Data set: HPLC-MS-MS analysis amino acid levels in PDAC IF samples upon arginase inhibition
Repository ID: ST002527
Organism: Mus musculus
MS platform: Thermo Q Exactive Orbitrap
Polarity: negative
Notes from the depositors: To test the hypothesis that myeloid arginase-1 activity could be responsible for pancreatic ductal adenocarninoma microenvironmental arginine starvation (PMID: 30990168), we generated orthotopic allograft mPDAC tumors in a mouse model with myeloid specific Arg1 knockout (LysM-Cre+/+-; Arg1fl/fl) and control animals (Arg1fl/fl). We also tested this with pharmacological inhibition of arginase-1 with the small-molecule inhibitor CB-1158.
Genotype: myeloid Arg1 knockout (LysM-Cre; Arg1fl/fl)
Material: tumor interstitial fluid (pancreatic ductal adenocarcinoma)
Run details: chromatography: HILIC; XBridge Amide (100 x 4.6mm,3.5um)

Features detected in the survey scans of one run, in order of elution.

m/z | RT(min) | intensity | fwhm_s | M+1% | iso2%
104.043 | 6.74 | 1.7e4 | 9 | - | -
308.099 | 6.77 | 3.3e4 | 20 | - | -
166.051 | 6.77 | 1.7e4 | 14 | - | -
151.061 | 6.79 | 3.8e5 | 13 | 6 | -
210.990 | 6.79 | 1.1e5 | 17 | - | -
158.995 | 6.79 | 7.9e4 | 56 | - | -
175.025 | 6.79 | 6.5e4 | 20 | - | -
94.981 | 6.79 | 6.0e4 | 49 | - | -
191.073 | 6.79 | 4.2e4 | 6 | - | -
140.998 | 6.79 | 1.8e4 | 14 | - | -
146.028 | 6.82 | 2.4e5 | 10 | - | -
177.041 | 6.82 | 1.9e5 | 26 | - | -
142.975 | 6.82 | 1.1e5 | 62 | - | -
192.034 | 6.82 | 1.1e5 | 13 | - | -
267.108 | 6.82 | 8.6e4 | 11 | - | -
245.013 | 6.82 | 7.3e4 | 9 | - | -
245.030 | 6.82 | 6.5e4 | 10 | - | -
151.040 | 6.82 | 6.2e4 | 13 | - | -
338.055 | 6.82 | 6.1e4 | 10 | - | -
150.035 | 6.82 | 5.0e4 | 9 | - | -
202.072 | 6.82 | 4.4e4 | 9 | - | -
329.063 | 6.82 | 3.7e4 | 6 | - | -
196.041 | 6.82 | 3.0e4 | 14 | - | -
93.046 | 6.82 | 2.7e4 | 7 | - | -
241.217 | 6.82 | 1.8e4 | 13 | - | -
326.111 | 6.84 | 5.2e5 | 8 | 12 | -
236.005 | 6.84 | 4.8e5 | 36 | 8 | -
134.047 | 6.84 | 4.7e5 | 13 | - | -
89.022 | 6.84 | 1.8e5 | 24 | - | -
320.045 | 6.84 | 9.8e4 | 9 | - | -
113.036 | 6.84 | 9.4e4 | 23 | - | -
253.031 | 6.84 | 8.5e4 | 20 | - | -
311.052 | 6.84 | 7.1e4 | 9 | - | -
238.049 | 6.84 | 6.9e4 | 7 | - | -
219.007 | 6.84 | 4.0e4 | 59 | - | -
141.062 | 6.84 | 3.9e4 | 61 | - | -
135.066 | 6.84 | 3.4e4 | 6 | - | -
119.030 | 6.84 | 2.6e4 | 16 | - | -
159.086 | 6.84 | 2.4e4 | 8 | - | -
141.036 | 6.84 | 2.2e4 | 23 | - | -
